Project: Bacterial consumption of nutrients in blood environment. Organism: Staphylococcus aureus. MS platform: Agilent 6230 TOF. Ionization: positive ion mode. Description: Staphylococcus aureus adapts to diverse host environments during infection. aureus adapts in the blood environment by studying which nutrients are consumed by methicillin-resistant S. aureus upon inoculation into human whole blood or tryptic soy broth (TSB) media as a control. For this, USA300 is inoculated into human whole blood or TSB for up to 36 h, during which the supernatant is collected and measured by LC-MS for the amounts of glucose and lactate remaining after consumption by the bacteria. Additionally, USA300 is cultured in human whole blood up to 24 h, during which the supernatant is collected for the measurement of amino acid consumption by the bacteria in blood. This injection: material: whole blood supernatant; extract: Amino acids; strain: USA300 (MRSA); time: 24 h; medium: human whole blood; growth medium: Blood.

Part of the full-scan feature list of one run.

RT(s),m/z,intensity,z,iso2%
548,158.151,7.7e3,-,-
548,100.003,7.1e3,-,-
548,472.110,7.0e3,-,-
548,680.473,6.8e3,-,-
548,124.012,6.8e3,-,-
548,360.832,6.5e3,-,-
549,442.806,1.4e4,-,-
549,208.893,1.2e4,-,-
549,293.174,6.9e3,-,-
549,360.843,6.6e3,-,-
550,460.317,7.8e3,-,-
550,490.231,7.3e3,-,-
550,357.251,7.0e3,-,-
550,458.781,6.9e3,-,-
551,139.031,3.8e4,-,-
551,290.847,2.3e4,-,-
551,358.835,1.9e4,-,-
551,510.784,1.2e4,-,-
551,112.996,8.9e3,-,-
551,416.284,8.1e3,-,-
551,489.317,7.2e3,-,-
552,290.857,2.4e4,-,-
552,88.113,6.5e3,-,-
553,292.856,8.0e3,-,-
554,123.009,3.2e4,-,-
554,533.783,2.9e4,2,-
554,415.281,2.7e4,-,-
554,88.072,2.2e4,-,-
554,134.114,2.1e4,-,-
554,473.103,1.9e4,-,-
554,188.199,1.5e4,-,-
554,90.087,1.5e4,-,-
554,422.303,1.4e4,-,-
554,472.324,1.3e4,-,-
554,87.087,1.1e4,-,-
554,112.891,1.0e4,-,-
554,354.225,9.9e3,-,-
554,164.085,9.8e3,-,-
554,575.264,9.3e3,2,-
554,391.079,6.7e3,-,-
554,444.795,6.5e3,-,-
555,484.315,2.4e4,-,-
555,567.288,1.4e4,2,-
555,397.240,7.7e3,-,-
555,142.121,6.7e3,-,-
556,241.165,2.2e4,-,-
556,927.660,1.5e4,1,-
556,472.332,1.2e4,2,-
556,401.276,1.0e4,-,-
556,517.307,9.5e3,-,-
556,575.272,9.1e3,2,-
556,578.392,8.4e3,-,-
557,526.769,9.8e3,-,-
558,233.087,1.7e4,-,-
558,163.959,1.3e4,-,-
558,277.116,1.3e4,-,-
558,526.778,1.0e4,-,-
558,276.882,9.8e3,-,-
558,678.711,8.0e3,-,-
559,415.290,2.7e4,1,-
559,374.819,9.3e3,-,-
560,122.026,2.2e4,-,-
562,200.078,1.3e4,-,-
563,162.116,3.3e4,-,-
563,292.130,8.3e3,-,-
564,274.872,3.4e4,-,-
564,290.847,2.4e4,-,-
564,575.491,1.9e4,1,20
564,358.835,1.7e4,-,-
564,188.199,1.4e4,-,-
564,256.167,1.3e4,-,-
564,127.011,1.3e4,-,-
564,442.796,1.3e4,-,-
564,401.267,1.0e4,-,-
564,410.848,9.6e3,-,-
564,374.808,9.0e3,-,-
564,321.136,7.6e3,-,-
564,182.135,7.1e3,-,-
565,257.113,1.5e4,-,-
565,112.900,1.1e4,-,-
565,199.187,7.0e3,-,-
566,269.108,1.2e4,-,-
566,490.228,7.6e3,-,-
566,505.191,7.4e3,-,-
566,517.357,6.7e3,-,-
567,400.124,2.8e4,-,-
567,371.253,2.3e4,-,-
567,473.103,1.9e4,-,-
567,459.309,1.8e4,-,-
567,192.052,1.6e4,-,-
567,75.040,1.5e4,-,-
567,233.077,1.5e4,-,-
567,154.095,1.5e4,-,-
567,447.140,1.4e4,-,-
567,426.822,1.4e4,-,-
567,271.179,1.3e4,-,-
567,277.105,1.3e4,-,-
567,163.948,1.1e4,-,-
567,311.126,1.0e4,-,-
567,497.257,8.9e3,-,-
567,141.029,8.4e3,-,-
567,526.760,8.3e3,-,-
567,416.284,8.0e3,-,-
567,292.118,7.8e3,-,-
567,555.368,7.7e3,-,-
567,266.153,7.6e3,-,-
567,231.099,7.1e3,-,-
567,416.045,7.1e3,-,-
567,199.175,6.9e3,-,-
568,274.089,2.0e4,-,-
568,401.130,1.4e4,-,-
568,133.141,1.3e4,-,-
568,458.385,8.0e3,-,-
568,231.111,8.0e3,-,-
568,293.177,7.1e3,-,-
569,547.368,1.2e4,-,-
569,311.137,1.1e4,-,-
569,236.137,7.5e3,-,-
569,266.165,7.2e3,-,-
569,504.343,7.1e3,-,-
570,553.369,3.5e4,1,20
570,123.010,3.3e4,-,-
570,415.042,3.2e4,-,-
570,415.281,2.7e4,-,-
570,194.116,2.1e4,-,-
570,417.040,2.0e4,1,-
570,257.100,1.5e4,-,-
570,422.303,1.3e4,-,-
570,405.108,1.3e4,-,-
570,510.783,1.1e4,-,-
570,494.810,9.7e3,-,-
570,108.945,8.1e3,-,-
570,391.080,7.0e3,-,-
570,73.068,6.4e3,-,-
570,409.187,6.4e3,-,-
571,123.018,3.3e4,-,-
571,275.087,1.3e4,-,-
571,445.302,9.0e3,-,-
571,100.011,7.7e3,-,-
572,113.005,9.5e3,-,-
572,141.038,8.9e3,-,-
573,164.989,3.5e4,-,-
573,258.898,2.1e4,-,-
573,160.130,1.4e4,-,-
573,173.073,9.9e3,-,-
573,146.977,9.4e3,-,-
573,350.325,9.0e3,-,-
573,424.286,8.3e3,-,-
573,445.293,8.1e3,-,-
573,192.908,7.4e3,-,-
573,489.316,7.0e3,-,-
573,124.012,6.6e3,-,-
574,127.020,1.4e4,-,-
574,360.986,6.7e3,-,-
575,157.054,1.7e4,-,-
575,116.123,1.4e4,-,-
576,471.105,2.9e4,-,-
576,90.973,2.6e4,-,-
576,144.978,2.0e4,-,-
576,157.044,1.8e4,-,-
576,124.077,1.6e4,-,-
576,116.114,1.3e4,-,-
576,164.087,1.3e4,-,-
576,328.284,1.2e4,-,-
576,149.014,1.1e4,-,-
576,108.076,9.0e3,-,-
576,55.026,6.5e3,-,-
576,169.085,6.4e3,-,-
577,429.307,8.6e3,-,-
581,124.023,7.4e3,-,-
582,110.066,6.4e3,-,-
583,823.220,1.0e4,-,-
585,147.107,1.3e4,-,-
585,181.114,1.1e4,-,-
585,137.078,1.0e4,-,-
587,384.165,6.6e3,-,-
590,295.220,8.3e3,-,-
590,322.194,7.8e3,-,-
593,229.161,1.2e4,-,-
593,124.018,6.3e3,-,-
594,212.112,1.2e4,-,-
594,458.389,7.1e3,-,-
594,440.221,6.5e3,-,-
596,278.995,1.5e4,-,-
596,316.950,1.1e4,-,-
596,338.933,9.6e3,-,-
597,300.976,1.6e4,-,-
600,207.212,3.3e4,1,-
602,321.204,8.1e3,-,-
602,61.050,7.3e3,-,-
605,258.153,1.8e4,-,-
609,84.915,7.8e3,-,-
609,136.123,6.3e3,-,-
615,116.119,1.9e4,-,-
617,152.123,1.1e4,-,-
617,243.189,9.5e3,-,-
617,354.236,9.5e3,-,-
617,124.929,8.0e3,-,-
619,300.974,2.3e4,-,-
619,263.019,2.1e4,-,-
619,322.200,6.8e3,-,-
620,300.978,2.4e4,-,-
620,263.023,2.0e4,-,-
620,278.997,1.9e4,-,-
620,322.957,1.3e4,-,-
620,285.002,1.3e4,-,-
620,316.953,9.8e3,-,-
620,540.998,6.9e3,-,-
621,278.993,1.8e4,-,-
621,338.931,9.9e3,-,-
621,316.949,8.8e3,-,-
622,269.107,1.3e4,-,-
622,487.363,7.8e3,-,-
623,61.048,1.1e4,-,-
624,148.128,8.0e3,-,-
624,322.195,7.9e3,-,-
624,371.262,7.3e3,-,-
625,429.318,9.8e3,-,-
626,255.057,2.8e4,-,-
626,157.056,1.1e4,-,-
626,422.313,9.2e3,-,-
626,125.067,9.1e3,-,-
627,255.053,2.9e4,1,11
627,526.435,7.0e3,-,-
628,141.108,1.5e4,-,-
629,186.229,2.2e4,-,-
629,188.209,1.9e4,-,-
629,156.057,1.2e4,-,-
629,397.231,7.1e3,-,-
629,130.098,6.6e3,-,-
630,482.411,9.0e3,1,-
632,75.049,3.3e4,-,-
632,83.065,3.1e4,-,-
632,149.025,2.1e4,-,-
632,150.135,1.8e4,-,-
632,399.316,1.6e4,-,-
632,120.114,1.6e4,-,-
632,73.075,1.2e4,-,-
632,61.046,1.2e4,-,-
632,158.161,1.0e4,-,-
632,94.070,6.8e3,-,-
633,293.180,6.9e3,-,-
633,135.120,6.6e3,-,-
636,88.111,2.1e4,-,-
636,315.153,9.4e3,-,-
636,236.133,8.7e3,-,-
637,169.089,1.3e4,-,-
637,585.275,7.1e3,-,-
638,298.135,2.1e4,-,-
638,427.104,9.2e3,-,-
640,269.105,1.4e4,-,-
640,214.058,1.2e4,-,-
640,355.282,8.4e3,-,-
640,380.344,7.8e3,-,-
640,304.089,7.1e3,-,-
641,147.100,2.3e4,-,-
641,148.120,8.6e3,-,-
642,462.868,6.7e3,-,-
643,155.130,9.0e3,-,-
643,405.118,8.4e3,-,-
644,422.307,1.1e4,-,-
644,430.253,9.7e3,-,-
644,165.110,9.7e3,-,-
644,224.086,8.6e3,-,-
645,429.312,8.4e3,-,-
646,189.057,3.6e4,-,-
646,178.129,2.9e4,-,-
646,596.399,1.1e4,2,-
646,399.250,9.6e3,-,-
646,266.165,8.7e3,-,-
646,371.265,7.9e3,-,-
646,311.137,7.5e3,-,-
646,305.164,7.3e3,-,-
646,604.389,6.8e3,2,-
646,424.365,6.6e3,-,-
646,191.055,6.6e3,-,-
646,233.085,6.4e3,-,-
647,141.113,3.2e4,-,-
647,226.162,3.0e4,-,-
647,185.071,6.5e3,-,-
648,459.315,8.1e3,-,-
649,244.208,2.7e4,-,-
649,137.076,1.5e4,-,-
650,133.134,1.9e4,-,-
652,269.107,1.3e4,-,-
652,565.175,8.2e3,-,-
652,355.285,7.1e3,-,-
652,305.168,6.3e3,-,-
653,166.098,8.5e3,-,-
653,429.319,7.8e3,-,-
654,61.046,1.5e4,-,-
655,277.146,1.8e4,-,-
655,146.984,1.4e4,-,-
657,144.986,3.0e4,-,-
658,394.881,9.3e3,-,-
659,259.094,8.8e3,-,-
663,258.116,3.4e4,-,-
663,280.099,2.4e4,-,-
663,296.072,1.2e4,-,-
663,259.098,9.4e3,-,-
664,245.186,2.6e4,1,-
665,322.201,1.2e4,-,-
665,565.174,8.8e3,-,-
665,283.094,8.6e3,-,-
666,244.196,1.2e4,-,-
667,242.931,2.0e4,-,-
667,201.049,8.0e3,-,-
668,310.919,1.3e4,-,-
670,378.906,8.7e3,-,-
672,116.117,2.7e4,-,-
672,152.119,2.5e4,-,-
672,298.059,1.2e4,-,-
672,165.105,1.2e4,-,-
673,232.902,6.4e3,-,-
674,333.294,1.4e4,-,-
674,446.893,6.5e3,-,-
676,241.034,8.1e3,-,-
677,520.351,6.5e3,-,-
678,270.143,7.9e3,-,-
678,273.173,7.9e3,-,-
678,481.353,6.6e3,-,-
678,416.063,6.3e3,-,-
679,125.066,1.6e4,-,-
679,148.136,1.5e4,-,-
679,272.193,6.8e3,-,-
680,226.958,1.4e4,-,-
680,170.129,6.9e3,-,-
681,213.129,3.3e4,-,-
681,271.186,2.8e4,-,-
681,95.067,1.1e4,-,-
682,213.131,3.5e4,-,-
682,165.108,1.3e4,-,-
682,114.097,1.1e4,-,-
682,130.098,9.6e3,-,-
683,482.410,6.8e3,-,-
683,137.110,6.6e3,-,-
684,189.057,3.4e4,-,-
684,182.139,2.1e4,-,-
684,157.049,1.2e4,-,-
684,166.100,1.1e4,-,-
684,233.101,7.8e3,-,-
684,369.245,6.8e3,-,-
685,156.053,2.1e4,-,-
685,422.307,8.0e3,-,-
685,96.925,7.2e3,-,-
685,198.127,6.8e3,-,-
685,309.138,6.5e3,-,-
686,265.177,1.6e4,-,-
686,109.079,1.5e4,-,-
686,243.136,8.5e3,-,-
686,283.111,7.5e3,-,-
686,273.168,7.5e3,-,-
687,86.062,7.6e3,-,-
687,258.040,6.3e3,-,-
688,276.164,8.6e3,-,-
688,365.173,7.7e3,-,-
688,285.115,7.1e3,-,-
688,277.152,6.8e3,-,-
689,162.150,1.3e4,-,-
689,151.087,8.2e3,-,-
689,255.107,7.4e3,-,-
690,168.101,8.4e3,-,-
690,86.097,7.4e3,-,-
691,158.968,2.1e4,-,-
692,269.117,2.2e4,-,-
692,160.088,6.3e3,-,-
694,259.143,1.7e4,-,-
694,294.946,7.4e3,-,-
695,131.575,1.1e4,-,-
695,651.267,7.9e3,-,-
696,61.031,2.5e4,-,-
696,310.209,1.4e4,-,-
696,198.162,1.1e4,-,-
696,520.342,7.7e3,-,-
696,677.339,6.7e3,-,-
697,207.066,1.7e4,-,-
697,158.157,1.4e4,-,-
697,170.131,1.1e4,-,-
697,166.598,8.6e3,-,-
697,291.164,7.6e3,-,-
697,281.135,6.9e3,-,-
697,193.103,6.6e3,-,-
697,235.147,6.5e3,-,-
698,155.129,1.6e4,-,-
699,337.179,1.4e4,-,-
699,311.145,1.3e4,-,-
699,62.061,7.7e3,-,-
700,722.300,2.1e4,1,19
700,706.326,1.7e4,1,-
700,103.130,1.4e4,-,-
700,251.118,1.2e4,-,-
700,355.286,1.1e4,-,-
700,221.123,7.3e3,-,-
700,297.147,6.9e3,-,-
701,69.046,2.6e4,-,-
701,149.066,1.0e4,-,-
701,281.150,6.9e3,-,-
702,266.165,3.6e4,-,-
703,266.164,3.4e4,-,-
703,178.063,1.1e4,-,-
